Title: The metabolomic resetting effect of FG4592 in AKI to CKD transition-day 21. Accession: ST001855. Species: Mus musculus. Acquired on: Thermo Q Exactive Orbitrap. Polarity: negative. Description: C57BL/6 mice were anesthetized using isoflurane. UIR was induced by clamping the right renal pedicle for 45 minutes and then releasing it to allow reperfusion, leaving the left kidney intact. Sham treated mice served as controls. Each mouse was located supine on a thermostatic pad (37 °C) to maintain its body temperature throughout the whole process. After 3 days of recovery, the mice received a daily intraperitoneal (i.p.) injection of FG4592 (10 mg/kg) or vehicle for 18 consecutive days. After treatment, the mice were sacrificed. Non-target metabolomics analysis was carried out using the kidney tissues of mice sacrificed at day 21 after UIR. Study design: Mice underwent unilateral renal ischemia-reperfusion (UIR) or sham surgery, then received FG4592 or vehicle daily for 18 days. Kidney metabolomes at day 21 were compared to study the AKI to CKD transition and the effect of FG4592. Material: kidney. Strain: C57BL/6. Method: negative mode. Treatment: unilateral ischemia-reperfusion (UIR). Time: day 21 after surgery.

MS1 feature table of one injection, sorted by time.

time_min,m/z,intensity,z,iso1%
2.08,214.108,4.6e4,-,-
2.08,211.072,4.1e4,-,-
2.08,138.026,3.6e4,-,-
2.08,213.087,3.6e4,-,-
2.11,115.039,5.6e5,-,-
2.11,259.130,4.0e5,-,-
2.11,342.988,2.9e5,-,-
2.11,234.956,2.8e5,-,-
2.11,159.029,1.4e5,-,-
2.11,168.029,8.1e4,-,-
2.11,203.018,5.1e4,-,-
2.11,116.919,5.0e4,-,-
2.11,295.104,3.5e4,-,-
2.13,136.890,3.9e5,-,-
2.13,146.027,3.0e5,-,-
2.13,257.089,2.5e5,-,-
2.13,129.054,2.5e5,-,-
2.13,214.021,1.2e5,-,-
2.13,175.024,1.1e5,-,-
2.13,211.108,1.0e5,-,-
2.13,208.061,9.9e4,-,-
2.13,230.012,9.4e4,-,-
2.13,303.095,6.8e4,-,-
2.13,100.932,4.0e4,-,-
2.13,132.922,3.9e4,-,-
2.13,164.038,2.9e4,-,-
2.16,293.066,4.9e5,-,-
2.16,115.919,3.6e5,-,-
2.16,104.034,3.5e5,-,-
2.16,172.957,3.2e5,-,-
2.16,135.893,1.7e5,-,-
2.16,206.012,1.1e5,-,-
2.16,182.045,8.3e4,-,-
2.16,198.074,7.3e4,-,-
2.16,260.045,6.8e4,-,-
2.16,154.946,6.6e4,-,-
2.16,131.083,5.3e4,-,-
2.16,218.963,4.4e4,-,-
2.16,145.013,4.4e4,-,-
2.16,243.135,3.8e4,-,-
2.16,167.020,3.7e4,-,-
2.16,176.092,3.3e4,-,-
2.16,365.002,3.2e4,-,-
2.18,208.934,3.9e5,-,-
2.18,210.931,2.2e5,-,-
2.18,215.032,1.5e5,-,-
2.18,286.912,1.2e5,-,-
2.18,178.034,7.8e4,-,-
2.18,232.924,5.8e4,-,-
2.18,217.029,5.0e4,-,-
2.18,209.934,4.9e4,-,-
2.18,137.890,4.5e4,-,-
2.18,192.980,4.0e4,-,-
2.18,288.909,3.7e4,-,-
2.18,327.218,3.7e4,-,-
2.18,100.002,2.8e4,-,-
2.19,132.899,6.1e4,-,-
2.21,118.049,3.8e5,-,-
2.21,246.008,2.7e4,-,-
2.21,328.072,2.6e4,-,-
2.21,112.984,4.4e5,-,-
2.21,137.023,2.5e5,-,-
2.22,142.050,3.0e5,-,-
2.22,117.018,2.5e5,-,-
2.22,275.964,6.4e4,-,-
2.22,152.001,4.1e4,-,-
2.22,350.004,3.8e4,-,-
2.22,96.959,3.2e4,-,-
2.23,203.997,1.2e5,-,-
2.27,158.977,2.8e5,-,-
2.27,118.040,3.2e4,-,-
2.28,188.034,2.6e4,-,-
2.29,196.903,1.7e5,-,-
2.29,112.003,3.4e4,-,-
2.29,112.984,4.4e5,-,-
2.30,192.911,2.3e5,-,-
2.30,144.065,2.3e5,-,-
2.30,273.884,1.6e5,-,-
2.30,350.861,8.4e4,-,-
2.30,155.009,3.2e4,-,-
2.30,117.018,2.2e5,-,-
2.31,196.909,6.0e4,-,-
2.31,88.002,4.7e4,-,-
2.32,148.042,4.8e5,-,-
2.33,134.046,2.9e5,-,-
2.33,117.018,2.3e5,-,-
2.34,145.097,1.7e5,-,-
2.36,112.984,4.1e5,1,3
2.36,117.927,1.6e5,1,9
2.36,152.045,2.6e4,-,-
2.36,137.023,2.5e5,-,-
2.36,130.050,2.5e5,-,-
2.36,129.018,1.9e5,-,-
2.37,104.034,3.2e5,-,-
2.38,130.050,2.4e5,-,-
2.39,117.018,2.3e5,-,-
2.41,121.028,2.9e5,-,-
2.41,145.049,2.6e5,-,-
2.41,119.033,9.8e4,-,-
2.42,134.046,3.4e5,-,-
2.42,194.914,2.7e4,-,-
2.42,133.013,1.6e5,-,-
2.42,126.029,1.2e5,-,-
2.43,130.050,2.4e5,-,-
2.43,144.065,2.1e5,-,-
2.43,119.033,9.4e4,-,-
2.43,313.931,6.8e4,1,22
2.43,202.108,6.8e4,-,-
2.43,173.103,5.2e4,-,-
2.44,112.984,4.7e5,-,-
2.44,117.018,2.4e5,-,-
2.44,274.881,6.6e4,-,-
2.44,194.896,2.8e4,-,-
2.44,292.141,1.8e5,1,15
2.44,194.914,2.5e4,-,-
2.47,130.050,2.3e5,-,-
2.48,138.055,1.5e5,-,-
2.48,134.046,3.1e5,-,-
2.49,112.984,4.0e5,-,-
2.50,235.953,9.8e4,-,-
2.51,148.042,5.0e5,-,-
2.51,248.023,5.4e4,-,-
2.51,117.018,2.3e5,-,-
2.52,130.050,2.4e5,-,-
2.53,134.046,3.1e5,-,-
2.54,119.034,1.0e5,-,-
2.54,88.986,9.5e4,-,-
2.54,242.997,5.1e4,-,-
2.55,151.025,5.5e5,-,-
2.56,112.984,4.2e5,-,-
2.57,158.977,3.3e5,-,-
2.59,104.034,2.9e5,-,-
2.59,112.984,4.0e5,-,-
2.59,115.039,1.2e5,-,-
2.60,158.977,3.5e5,-,-
2.60,117.018,2.2e5,-,-
2.60,144.065,1.9e5,-,-
2.60,351.860,2.6e4,-,-
2.60,194.896,2.6e4,-,-
2.61,125.034,1.6e5,-,-
2.61,127.014,1.3e5,-,-
2.61,270.889,4.4e4,-,-
2.62,162.041,2.7e4,-,-
2.66,151.025,4.7e5,-,-
2.66,278.125,9.5e4,-,-
2.67,244.066,3.0e4,-,-
2.68,158.977,3.3e5,-,-
2.68,188.092,4.0e4,-,-
2.68,245.078,2.6e4,-,-
2.68,134.046,3.1e5,-,-
2.68,104.034,3.1e5,-,-
2.68,127.014,1.6e5,-,-
2.69,112.984,4.3e5,-,-
2.69,117.018,2.3e5,-,-
2.70,210.945,3.4e4,-,-
2.71,112.022,1.6e5,-,-
2.72,118.049,3.0e5,-,-
2.72,144.065,1.9e5,-,-
2.72,115.039,1.1e5,-,-
2.74,145.097,1.6e5,-,-
2.74,119.033,9.0e4,-,-
2.74,117.018,2.1e5,-,-
2.75,158.977,3.7e5,-,-
2.75,283.069,3.6e4,-,-
2.75,306.120,6.0e4,-,-
2.76,151.025,5.1e5,-,-
2.76,112.984,4.5e5,-,-
2.76,117.018,2.2e5,-,-
2.76,144.065,1.9e5,-,-
2.76,181.036,1.2e5,-,-
2.77,249.007,4.9e4,-,-
2.79,145.049,2.6e5,-,-
2.80,116.070,5.4e5,-,-
2.81,151.025,5.3e5,-,-
2.81,134.046,3.3e5,-,-
2.82,119.033,9.6e4,-,-
2.83,112.984,4.3e5,-,-
2.83,158.977,3.9e5,1,3
2.83,130.050,2.4e5,1,8
2.83,173.045,3.3e4,-,-
2.84,144.065,1.8e5,-,-
2.84,423.031,2.8e4,-,-
2.85,363.189,3.3e4,-,-
2.85,224.056,2.7e4,-,-
2.86,117.054,8.4e4,-,-
2.87,286.003,2.5e5,1,15
2.87,215.103,2.9e4,-,-
2.87,112.984,4.2e5,-,-
2.87,130.050,1.9e5,-,-
2.87,248.023,6.1e4,-,-
2.87,380.063,4.9e4,-,-
2.87,232.130,3.8e4,-,-
2.88,158.977,3.7e5,-,-
2.88,256.919,3.2e4,-,-
2.89,241.012,2.6e4,-,-
2.90,130.050,2.2e5,-,-
2.90,249.007,6.4e4,-,-
2.92,116.070,5.3e5,-,-
2.92,158.977,3.8e5,-,-
2.92,374.019,5.1e4,-,-
2.92,205.035,4.4e4,-,-
2.93,337.089,5.5e4,-,-
2.94,274.094,4.1e5,1,13
2.94,142.050,3.3e5,-,-
2.94,144.065,2.2e5,-,-
2.94,119.033,9.6e4,-,-
2.94,82.953,8.6e4,-,-
2.94,206.012,3.9e4,-,-
2.94,194.049,3.2e4,-,-
2.94,154.013,2.7e4,-,-
2.95,273.008,3.4e5,1,12
2.95,145.049,2.5e5,-,-
2.95,285.062,3.3e4,-,-
2.96,188.092,7.4e4,-,-
2.96,260.045,2.6e4,-,-
2.97,245.012,4.5e5,-,-
2.97,130.050,2.2e5,-,-
2.97,117.018,2.2e5,-,-
2.97,115.919,1.5e5,-,-
2.97,238.049,2.7e4,-,-
2.98,126.029,1.3e5,-,-
2.98,230.012,4.3e4,-,-
2.98,242.078,3.7e4,-,-
2.98,342.088,3.4e4,-,-
2.98,104.034,2.7e5,-,-
2.98,169.991,2.6e4,-,-
3.00,161.044,4.1e5,-,-
3.00,112.984,4.0e5,-,-
3.01,147.029,1.7e5,-,-
3.01,354.032,7.6e4,-,-
3.01,246.016,5.0e4,-,-
3.01,397.046,4.3e4,-,-
3.02,310.097,5.2e5,-,-
3.02,383.123,1.6e5,-,-
3.02,236.002,1.4e5,-,-
3.02,133.013,1.4e5,-,-
3.02,220.064,1.3e5,-,-
3.02,279.992,1.2e5,-,-
3.02,248.054,9.3e4,-,-
3.02,249.981,8.6e4,-,-
3.02,114.933,7.2e4,-,-
3.02,148.951,7.1e4,-,-
3.02,325.108,7.1e4,-,-
3.02,174.022,4.9e4,-,-
3.02,217.108,4.9e4,-,-
3.02,355.136,4.8e4,-,-
3.02,294.047,4.4e4,-,-
3.02,238.025,3.4e4,-,-
3.02,119.049,3.4e4,-,-
3.02,328.117,3.1e4,-,-
3.02,202.071,2.7e4,-,-
3.04,121.028,3.0e5,-,-
3.04,152.022,2.3e5,-,-
3.04,125.034,1.6e5,-,-
3.06,116.070,5.8e5,-,-
3.06,223.075,6.4e4,-,-
3.06,84.950,3.4e4,-,-
3.07,137.023,2.7e5,-,-
3.07,251.951,8.4e4,-,-
3.09,115.039,1.6e5,-,-
3.09,126.029,1.1e5,-,-
3.09,280.984,8.3e4,-,-
3.09,234.987,5.9e4,-,-
3.09,248.957,4.6e4,-,-
3.09,214.021,2.0e5,1,5
3.09,265.007,6.4e4,-,-
3.09,249.003,3.3e4,-,-
3.09,252.950,2.7e4,-,-
3.10,303.060,3.1e5,-,-
3.10,325.042,2.5e5,1,13
3.10,219.013,5.5e4,-,-
3.10,341.015,5.2e4,-,-
3.10,270.985,3.9e4,-,-
3.10,152.022,4.3e5,1,7
3.10,241.119,2.8e4,-,-
3.11,122.023,4.7e5,-,-
3.11,112.984,4.4e5,-,-
3.11,152.034,6.7e4,-,-
3.11,135.023,4.8e4,-,-
3.11,130.081,3.6e4,-,-
3.11,166.017,3.5e4,-,-
3.11,444.174,3.3e4,-,-
3.11,131.089,3.2e5,1,7
3.11,118.049,3.2e5,-,-
3.11,124.039,3.1e5,-,-
3.11,104.034,2.6e5,-,-
3.11,116.034,2.0e5,-,-
3.11,115.919,1.8e5,-,-
3.11,136.027,1.6e5,-,-
3.11,126.029,1.4e5,-,-
3.11,293.144,1.0e5,-,-
3.11,238.021,5.5e4,-,-
3.11,208.984,4.6e4,-,-
3.11,304.063,4.5e4,-,-
3.11,187.002,3.5e4,-,-
3.11,108.018,3.2e4,-,-
3.11,169.061,2.7e4,-,-
3.12,370.137,1.4e5,1,17
3.12,254.080,9.0e4,-,-
3.12,437.214,3.7e4,-,-
3.12,161.081,3.4e4,-,-
3.12,210.076,2.7e4,-,-
3.14,202.108,1.8e5,1,12
3.14,318.029,1.6e5,1,11
3.14,281.099,1.1e5,-,-
3.14,309.047,7.9e4,-,-
3.14,322.077,7.0e4,-,-
3.14,260.045,5.6e4,-,-
3.14,146.081,5.5e4,-,-
3.14,325.108,5.0e4,-,-
3.14,256.077,3.2e4,-,-
3.14,215.128,2.8e4,-,-
3.14,134.046,3.6e5,-,-
3.14,158.977,3.4e5,-,-
3.14,264.989,6.5e4,-,-
3.14,244.067,6.3e4,-,-
3.14,128.016,3.1e4,-,-
3.14,162.030,2.7e4,-,-
3.15,136.027,2.9e5,-,-
3.15,116.034,2.0e5,-,-
3.15,203.018,1.1e5,-,-
3.15,230.012,6.5e4,-,-
3.15,232.962,3.8e4,-,-
3.15,186.022,3.8e4,-,-
3.15,203.005,3.7e4,-,-
3.15,271.070,3.6e4,-,-
3.15,269.015,3.3e4,-,-
3.15,100.932,3.2e4,-,-
3.15,239.016,2.9e4,-,-
3.15,365.002,2.8e4,-,-
3.15,117.018,2.7e5,1,6
3.15,171.007,1.6e5,-,-
3.15,293.052,1.1e5,-,-
3.15,119.034,9.7e4,-,-
3.15,173.004,5.5e4,-,-
3.15,181.036,3.9e4,-,-
3.15,309.026,3.3e4,-,-
3.16,158.081,3.4e5,-,-
3.16,332.977,4.4e4,-,-
3.16,192.989,4.4e4,-,-
3.16,392.067,4.0e4,-,-
3.16,328.117,3.8e4,-,-
3.16,316.999,3.4e4,-,-
3.16,150.041,3.2e4,-,-
3.16,109.003,2.8e4,-,-
3.16,220.008,2.6e4,-,-
3.16,271.007,3.4e4,-,-
3.17,116.034,2.4e5,-,-
3.17,218.963,3.2e4,-,-
3.17,99.044,2.9e4,-,-
3.17,217.029,2.8e4,-,-
3.17,129.054,2.3e5,-,-
3.17,355.136,3.5e4,-,-
3.17,257.078,2.6e4,-,-
3.18,154.946,3.2e4,-,-
3.19,117.018,2.1e5,-,-
3.19,130.050,2.1e5,-,-
3.19,476.094,7.7e4,1,21
3.19,89.025,5.5e4,-,-
3.20,158.977,3.6e5,-,-
3.20,142.050,2.8e5,-,-
3.20,160.975,8.0e4,-,-
3.22,112.984,4.1e5,-,-
3.23,188.092,8.5e4,-,-
3.23,340.104,2.7e4,-,-
3.24,116.070,4.8e5,-,-
3.24,134.046,3.3e5,-,-
3.24,144.065,1.8e5,-,-
3.24,155.009,2.6e4,-,-
3.24,104.034,2.5e5,-,-
3.24,235.953,8.9e4,-,-
3.24,288.909,2.8e4,-,-
3.25,112.984,4.2e5,-,-
3.25,313.931,5.0e4,-,-
3.27,146.027,5.4e4,-,-
3.30,117.018,2.1e5,-,-
3.30,232.924,3.9e4,-,-
3.30,141.066,2.7e4,-,-
3.31,134.046,3.5e5,-,-
3.31,144.065,1.9e5,-,-
3.31,273.883,1.3e5,-,-
3.31,350.861,9.3e4,-,-
3.31,206.045,5.4e4,-,-
3.32,121.028,2.9e5,-,-
3.32,130.050,2.1e5,-,-
3.34,158.977,3.6e5,-,-
3.34,196.903,1.7e5,-,-
3.34,179.034,2.7e4,-,-
3.35,122.023,4.6e5,-,-
3.35,274.881,6.0e4,-,-
3.35,256.919,3.1e4,-,-
3.36,137.023,2.5e5,-,-
3.36,270.889,3.8e4,-,-
3.36,263.023,2.9e4,-,-
3.36,248.023,6.8e4,-,-
3.36,196.909,5.5e4,-,-
3.37,116.070,4.7e5,-,-
3.37,205.035,5.6e4,-,-
3.39,158.977,3.8e5,-,-
3.39,130.050,2.2e5,-,-
